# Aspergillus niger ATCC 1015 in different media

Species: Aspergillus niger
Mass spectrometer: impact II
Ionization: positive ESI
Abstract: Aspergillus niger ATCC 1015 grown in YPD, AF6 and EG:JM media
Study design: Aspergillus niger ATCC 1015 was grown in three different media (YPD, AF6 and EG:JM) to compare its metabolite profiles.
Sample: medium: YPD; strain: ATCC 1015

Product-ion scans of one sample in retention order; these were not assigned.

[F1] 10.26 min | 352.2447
135.110	216
137.099	174
145.096	167
150.084	169
169.118	178
194.111	1000
195.113	293
210.107	244
222.107	185
227.197	287
275.197	316
293.209	340
350.227	217
352.245	265

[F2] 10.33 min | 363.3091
154.996	85
155.100	150
161.126	140
194.112	114
195.117	214
220.128	88
244.151	133
280.149	92
315.187	111
316.223	94
318.240	402
320.255	1000
321.256	203
360.364	119

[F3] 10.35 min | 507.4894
219.207	343
220.211	48
237.218	285
238.221	53
239.233	47
254.245	1000
255.249	175
256.260	98
266.282	152
268.298	655
269.301	141
504.515	63

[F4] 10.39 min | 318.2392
133.925	198
135.112	254
135.921	252
149.128	243
155.101	271
155.991	276
170.005	338
183.997	427
219.171	791
233.852	241
244.044	209
255.230	1000
298.271	209
318.238	479

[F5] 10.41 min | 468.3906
133.081	874
154.118	419
155.101	223
170.113	1000
171.145	391
177.108	767
195.118	224
227.198	499
239.146	274
263.235	219
270.241	230
270.277	384
283.173	451
466.499	301

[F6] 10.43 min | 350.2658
137.103	748
155.101	582
155.991	287
170.005	270
172.130	319
194.111	1000
227.197	430
236.122	319
247.075	341
248.124	289
262.139	281
299.786	296
304.259	913
307.800	281

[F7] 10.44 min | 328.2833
121.096	644
135.111	863
149.127	767
153.123	352
163.144	562
177.160	374
191.176	325
215.886	410
240.266	1000
247.239	943
264.267	321
265.250	784
282.277	860
326.377	745

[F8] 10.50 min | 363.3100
155.101	120
170.004	70
178.998	70
194.112	129
217.095	81
241.213	89
244.154	145
261.216	97
280.150	111
293.111	72
316.221	73
318.241	280
320.255	1000
321.259	155

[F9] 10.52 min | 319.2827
133.096	126
133.924	386
145.096	117
155.990	258
170.006	244
172.126	146
200.103	120
209.150	134
215.862	133
219.171	465
233.851	169
255.229	1000
256.232	275
317.194	138

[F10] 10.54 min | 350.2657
137.101	710
155.102	647
180.094	336
192.096	255
194.110	1000
220.126	308
227.196	324
236.123	358
248.123	514
276.153	298
289.788	267
302.245	349
304.187	474
304.260	630

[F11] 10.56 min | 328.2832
121.009	386
121.096	578
133.096	500
135.111	586
147.112	578
149.127	728
163.143	586
215.886	743
230.861	417
240.265	834
247.239	496
265.251	406
282.277	952
326.376	1000

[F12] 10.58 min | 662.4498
133.080	336
177.107	355
205.103	200
220.127	225
247.203	536
291.230	1000
292.233	182
302.244	249
318.239	542
336.250	238
350.265	312
366.261	325
495.267	242
551.330	226

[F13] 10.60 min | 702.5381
133.080	952
147.075	131
177.108	1000
205.104	156
221.135	311
247.203	227
265.161	138
291.230	539
292.232	128
318.238	260
364.245	180
366.261	124
503.308	359
563.541	192

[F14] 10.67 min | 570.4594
133.081	1000
165.086	165
177.108	877
209.113	163
221.135	193
247.203	489
266.282	162
283.173	153
284.292	212
291.230	649
327.200	195
371.227	518
403.232	107
504.514	131

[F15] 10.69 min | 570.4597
133.080	1000
165.086	169
177.108	914
209.114	118
221.135	160
247.203	382
266.282	145
283.173	133
284.292	177
291.229	628
327.200	200
371.227	563
403.232	115
504.514	107

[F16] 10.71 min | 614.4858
133.081	258
177.108	213
221.135	56
247.203	104
290.206	50
291.229	188
318.239	1000
319.242	195
320.252	45
415.254	79

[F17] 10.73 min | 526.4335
133.081	1000
165.086	153
177.108	781
178.112	89
195.119	76
209.113	83
221.134	143
239.146	140
247.203	277
283.173	291
291.230	325
327.200	665
328.204	107
359.206	165

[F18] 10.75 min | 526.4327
133.081	1000
134.084	67
165.086	156
177.108	784
195.119	81
209.113	107
221.135	111
239.145	190
247.202	272
283.173	208
291.230	392
327.200	789
328.203	121
359.206	156

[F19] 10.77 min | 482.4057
133.080	941
165.086	99
177.107	728
195.119	181
207.028	89
223.060	205
239.146	302
247.203	99
281.050	221
283.173	897
284.176	120
299.059	117
315.179	73
480.515	1000

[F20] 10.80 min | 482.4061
133.080	665
165.086	171
177.108	505
195.119	119
209.114	82
223.060	59
239.146	208
247.203	198
283.173	626
283.262	75
284.176	91
291.230	144
315.178	132
480.515	1000

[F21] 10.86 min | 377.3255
133.080	339
137.103	310
151.091	188
153.087	206
190.082	587
190.155	341
194.110	298
195.118	1000
270.241	198
284.263	167
332.219	843
333.223	435
334.234	249
375.249	161

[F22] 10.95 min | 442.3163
133.081	1000
155.101	357
158.005	636
165.086	560
170.006	753
177.107	580
188.088	938
239.145	637
247.203	467
254.045	372
270.240	447
271.153	365
351.185	361
352.678	568

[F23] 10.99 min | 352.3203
121.097	477
135.111	445
137.101	1000
151.091	465
172.110	507
194.111	984
195.169	479
204.083	666
222.106	570
225.182	459
236.122	934
254.867	515
276.158	477
350.228	568

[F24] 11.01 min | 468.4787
170.113	98
226.249	1000
227.253	178
241.213	340
244.260	321
245.264	66
254.281	469
255.285	110
269.245	603
270.248	127
272.292	154
466.498	60
466.536	58
468.478	290

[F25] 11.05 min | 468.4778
133.080	75
170.113	159
226.249	1000
227.253	160
241.213	196
244.260	252
254.281	424
255.284	88
269.245	545
270.246	107
272.293	180
466.351	188
466.499	148
468.478	269

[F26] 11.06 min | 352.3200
137.101	678
151.091	435
155.989	325
194.111	1000
206.112	552
224.121	445
234.106	325
236.123	657
248.123	735
254.865	439
276.154	393
293.207	346
349.181	310
350.228	732

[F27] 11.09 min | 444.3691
158.007	42
160.092	477
178.103	65
184.023	43
210.218	43
311.293	1000
312.296	193
313.298	47
318.237	58
351.185	40
352.678	94
353.179	46

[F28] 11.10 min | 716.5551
133.080	953
175.092	132
177.108	1000
194.110	143
221.135	278
265.162	239
279.229	165
296.255	131
318.240	323
366.261	268
374.302	179
424.452	186
459.279	129
503.309	304

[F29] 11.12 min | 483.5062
133.081	85
226.250	149
244.260	64
256.260	44
277.215	47
283.174	81
283.260	138
480.515	1000
481.518	384
483.506	589

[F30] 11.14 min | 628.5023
133.081	234
177.108	290
195.134	53
220.127	46
261.219	57
279.230	52
280.261	72
318.239	1000
319.242	137
332.218	80
334.234	142
336.250	125
371.226	45
415.254	117
